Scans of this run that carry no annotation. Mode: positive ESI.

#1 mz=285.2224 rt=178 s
79.009,54 | 95.047,59 | 105.068,57 | 128.063,41 | 134.951,55 | 145.059,46 | 177.090,51 | 201.124,56 | 201.189,59 | 205.085,41 | 207.136,47 | 209.151,44 | 211.090,100 | 215.209,62 | 229.081,57 | 229.126,61 | 237.101,78 | 243.234,45 | 251.123,63 | 265.147,56 | 267.052,46 | 283.154,41

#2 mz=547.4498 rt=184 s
138.064,36 | 149.055,39 | 152.048,50 | 205.193,35 | 232.026,35 | 267.150,42 | 278.109,42 | 283.152,42 | 285.127,100 | 286.141,41 | 307.138,51 | 325.198,38 | 336.052,39 | 351.173,47 | 359.115,43 | 408.222,54 | 439.244,38 | 481.482,46 | 526.507,39 | 529.529,37 | 532.886,60 | 545.166,65

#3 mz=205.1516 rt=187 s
86.061,32 | 102.045,23 | 103.054,21 | 107.049,26 | 109.103,25 | 115.052,100 | 117.066,21 | 118.070,19 | 125.982,19 | 131.043,25 | 133.099,19 | 145.065,55 | 147.060,25 | 151.032,32 | 162.995,26 | 173.057,79 | 174.067,29 | 175.035,30 | 184.992,14 | 188.131,20 | 190.063,22 | 191.057,18

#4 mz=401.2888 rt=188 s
93.069,32 | 122.049,37 | 164.077,32 | 200.050,34 | 201.127,35 | 213.106,64 | 217.049,32 | 217.085,100 | 217.953,35 | 247.095,85 | 265.102,48 | 271.097,34 | 272.150,64 | 276.079,41 | 310.088,34 | 315.083,55 | 340.116,41 | 368.135,34 | 371.151,40 | 380.127,37 | 383.145,36 | 384.149,44

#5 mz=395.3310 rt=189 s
142.861,45 | 161.055,36 | 167.072,66 | 167.137,42 | 203.141,51 | 206.111,38 | 209.080,42 | 211.097,39 | 232.812,55 | 233.128,42 | 293.243,40 | 299.195,42 | 323.160,49 | 357.197,46 | 367.113,44 | 379.234,57 | 382.227,50 | 384.087,39 | 386.145,43 | 393.188,65 | 393.223,100 | 393.709,50

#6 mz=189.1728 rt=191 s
76.017,9 | 92.060,11 | 97.096,13 | 116.070,10 | 125.093,33 | 126.099,13 | 128.094,11 | 130.102,8 | 140.926,7 | 143.103,9 | 144.109,10 | 149.021,12 | 149.965,10 | 154.092,9 | 155.111,10 | 158.042,8 | 171.099,100 | 172.103,11 | 173.107,13 | 174.943,9 | 177.876,12 | 187.107,13

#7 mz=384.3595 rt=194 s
102.067,43 | 111.068,39 | 122.907,39 | 133.085,100 | 155.096,39 | 159.044,41 | 177.111,47 | 189.033,41 | 200.771,40 | 221.140,55 | 222.129,48 | 224.138,43 | 241.128,48 | 304.084,49 | 305.174,40 | 335.148,40 | 351.200,47 | 363.107,40 | 366.195,39 | 369.266,39 | 382.114,47 | 382.191,41

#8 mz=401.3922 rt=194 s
109.062,24 | 133.084,33 | 185.133,26 | 210.114,24 | 219.109,21 | 232.123,26 | 265.166,21 | 338.109,21 | 340.212,26 | 374.234,22 | 384.122,26 | 384.231,27 | 384.740,29 | 385.254,21 | 392.751,87 | 393.253,45 | 395.223,100 | 395.724,38 | 396.148,21 | 396.229,28 | 396.734,24 | 399.218,23

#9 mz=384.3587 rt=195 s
132.073,52 | 155.104,71 | 177.110,100 | 209.079,51 | 220.067,64 | 268.064,47 | 270.733,53 | 281.131,56 | 307.187,49 | 324.184,47 | 327.060,49 | 331.110,47 | 343.147,49 | 351.215,54 | 355.085,55 | 355.115,63 | 360.240,54 | 362.078,64 | 363.124,54 | 365.288,49 | 369.098,53 | 382.188,70

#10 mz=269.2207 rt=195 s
109.101,38 | 116.069,37 | 125.094,51 | 131.043,49 | 147.077,39 | 168.159,63 | 169.071,61 | 174.086,41 | 181.060,44 | 181.124,58 | 186.987,41 | 189.123,41 | 210.119,43 | 215.028,42 | 221.054,50 | 227.097,38 | 230.079,50 | 239.121,50 | 249.148,81 | 250.107,49 | 267.120,100 | 267.154,57

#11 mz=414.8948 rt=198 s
133.083,100 | 146.087,51 | 154.082,46 | 177.112,84 | 179.081,58 | 188.101,47 | 215.095,48 | 221.143,60 | 240.039,49 | 249.087,57 | 273.062,56 | 283.152,47 | 298.169,49 | 311.109,46 | 334.056,56 | 363.173,50 | 384.221,48 | 397.218,47 | 399.239,45 | 406.247,99 | 406.749,52 | 407.242,48

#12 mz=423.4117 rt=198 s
135.088,39 | 137.028,43 | 183.068,39 | 294.170,38 | 295.690,37 | 298.166,38 | 318.203,45 | 327.164,60 | 329.786,38 | 362.226,49 | 378.113,39 | 403.672,38 | 406.239,86 | 406.268,38 | 406.745,56 | 407.242,67 | 414.757,77 | 415.259,66 | 415.757,47 | 417.243,100 | 417.737,79 | 421.187,48

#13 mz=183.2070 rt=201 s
121.103,9 | 125.059,11 | 128.934,8 | 135.959,11 | 139.027,11 | 143.954,8 | 148.073,13 | 153.056,9 | 156.138,100 | 157.137,11 | 181.047,33

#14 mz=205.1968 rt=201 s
120.989,21 | 123.086,34 | 171.140,26 | 178.118,100 | 179.124,21 | 187.943,30

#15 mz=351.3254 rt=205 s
91.053,37 | 107.086,49 | 116.068,36 | 135.116,50 | 141.069,47 | 146.940,37 | 149.046,36 | 185.068,36 | 189.165,51 | 198.102,44 | 217.155,36 | 218.168,50 | 233.892,41 | 238.061,45 | 249.286,37 | 298.050,36 | 331.063,41 | 333.174,41 | 333.212,68 | 343.086,56 | 349.194,100 | 349.689,47

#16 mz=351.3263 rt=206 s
156.092,35 | 163.039,41 | 181.054,41 | 186.028,46 | 230.124,33 | 233.153,43 | 236.077,33 | 243.026,36 | 248.724,34 | 264.921,48 | 267.157,45 | 275.029,33 | 293.141,41 | 296.115,41 | 309.266,55 | 314.163,36 | 315.183,47 | 317.190,49 | 334.206,37 | 349.160,70 | 349.192,100 | 349.208,49

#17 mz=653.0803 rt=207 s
195.114,50 | 209.091,50 | 283.168,48 | 311.194,47 | 341.120,57 | 347.159,51 | 437.237,50 | 476.149,47 | 589.646,47 | 626.750,47 | 632.271,53 | 639.632,82 | 641.889,57 | 644.355,68 | 645.873,47 | 649.179,93 | 650.193,62 | 650.398,100 | 650.892,84 | 651.192,59 | 651.293,63 | 651.513,56

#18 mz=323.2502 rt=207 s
121.064,68 | 125.095,67 | 151.936,59 | 157.140,58 | 169.121,54 | 206.070,80 | 207.091,55 | 207.994,54 | 222.082,87 | 227.146,100 | 240.125,62 | 256.025,61 | 261.100,62 | 263.129,65 | 276.159,62 | 285.280,96 | 289.182,64 | 298.043,54 | 303.287,67 | 307.997,78 | 309.109,67 | 321.168,70

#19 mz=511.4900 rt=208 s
131.073,36 | 177.116,31 | 179.070,31 | 254.134,31 | 274.175,30 | 283.153,32 | 284.135,27 | 291.151,27 | 298.173,34 | 340.727,29 | 396.755,37 | 397.246,29 | 428.167,29 | 467.746,27 | 473.227,28 | 494.135,27 | 494.303,46 | 502.816,90 | 503.309,54 | 503.811,43 | 505.292,45 | 505.790,100

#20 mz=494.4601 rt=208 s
89.961,54 | 117.088,50 | 119.086,47 | 133.084,100 | 135.083,48 | 139.055,51 | 221.138,51 | 235.083,49 | 239.150,47 | 243.147,55 | 259.200,49 | 265.165,57 | 276.152,49 | 311.187,48 | 353.213,50 | 400.708,58 | 428.197,50 | 428.762,51 | 450.272,50 | 491.529,59 | 491.801,51 | 492.805,87

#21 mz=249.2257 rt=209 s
145.064,88 | 160.052,81 | 160.911,69 | 165.070,100 | 170.111,75 | 175.064,73 | 179.129,56 | 182.108,76 | 184.046,58 | 189.006,71 | 189.090,63 | 195.038,93 | 202.081,75 | 203.138,46 | 204.086,49 | 205.085,53 | 209.074,75 | 211.093,59 | 240.079,63 | 243.172,73

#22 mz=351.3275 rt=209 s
79.052,41 | 99.042,52 | 167.067,41 | 193.987,53 | 220.017,49 | 230.049,45 | 235.094,45 | 235.128,38 | 252.070,44 | 267.169,44 | 269.944,39 | 271.034,44 | 277.105,38 | 281.074,49 | 283.910,41 | 284.282,37 | 293.137,100 | 300.083,40 | 304.122,66 | 338.925,39 | 349.164,41 | 349.198,49

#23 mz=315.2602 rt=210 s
107.050,16 | 108.052,15 | 141.066,15 | 147.070,13 | 167.088,18 | 194.070,14 | 208.088,15 | 209.111,14 | 211.076,25 | 225.086,21 | 235.067,17 | 241.076,14 | 241.159,14 | 265.144,16 | 272.106,19 | 278.177,14 | 279.138,100 | 280.141,15 | 283.183,14 | 287.080,14 | 297.112,17 | 297.154,27

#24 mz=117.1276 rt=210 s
86.892,100 | 97.060,86

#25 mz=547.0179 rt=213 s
124.077,100 | 143.091,85 | 153.118,77 | 200.126,91 | 221.042,75 | 233.085,82 | 233.125,77 | 254.143,85 | 282.039,98 | 313.134,75 | 317.689,91 | 361.753,82 | 391.197,94 | 419.129,82 | 437.087,94 | 500.199,91 | 504.552,91 | 508.583,94 | 512.841,86 | 538.328,98 | 539.966,82 | 545.208,89

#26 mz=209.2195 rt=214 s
92.049,54 | 99.040,64 | 105.032,73 | 107.085,54 | 111.076,60 | 121.066,63 | 123.078,50 | 127.075,79 | 127.968,51 | 128.954,68 | 133.098,100 | 134.035,50 | 149.059,55 | 149.104,61 | 151.108,40 | 154.057,52 | 165.125,43 | 178.060,56 | 182.094,45 | 191.126,60 | 192.082,43 | 207.136,49

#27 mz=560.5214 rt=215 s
102.068,72 | 133.085,100 | 136.079,38 | 149.062,39 | 199.122,61 | 243.151,40 | 258.137,38 | 287.174,61 | 288.187,44 | 319.177,38 | 333.169,59 | 349.178,40 | 384.730,41 | 417.802,46 | 485.345,44 | 492.102,39 | 496.264,38 | 508.322,59 | 531.162,37 | 538.639,43 | 557.308,44 | 558.320,74

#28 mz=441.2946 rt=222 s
133.082,52 | 137.093,35 | 146.092,35 | 155.099,37 | 161.920,36 | 177.115,40 | 188.102,67 | 199.125,37 | 202.110,36 | 210.111,34 | 255.150,47 | 266.110,36 | 291.134,32 | 307.247,34 | 384.181,40 | 397.167,50 | 398.198,34 | 404.185,33 | 425.127,37 | 434.259,38 | 439.185,90 | 439.232,100

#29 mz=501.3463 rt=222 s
106.039,9 | 127.074,10 | 163.079,10 | 193.057,11 | 193.076,11 | 207.136,10 | 221.137,11 | 225.036,11 | 225.123,9 | 235.092,11 | 244.160,14 | 307.048,10 | 369.140,12 | 441.153,100 | 442.157,52 | 452.128,12 | 455.239,14 | 459.908,13 | 463.328,11 | 466.284,10 | 481.662,11 | 498.275,11

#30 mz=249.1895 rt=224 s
121.103,69 | 125.019,80 | 130.980,77 | 132.991,77 | 137.138,61 | 144.995,66 | 173.897,66 | 176.997,56 | 177.073,89 | 184.862,75 | 188.041,69 | 193.082,95 | 194.161,56 | 203.027,80 | 211.862,64 | 217.090,74 | 219.068,61 | 219.112,57 | 226.079,100 | 232.070,80 | 247.091,70 | 247.244,67

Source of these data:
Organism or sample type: Homo sapiens
Mass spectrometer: maXis
Method: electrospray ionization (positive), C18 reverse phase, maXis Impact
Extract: ethanol-water (1:1)
Material: skin swab
Clinical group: healthy
Project: 3D molecular analysis of skin surface -man -Woman. MS/MS Data
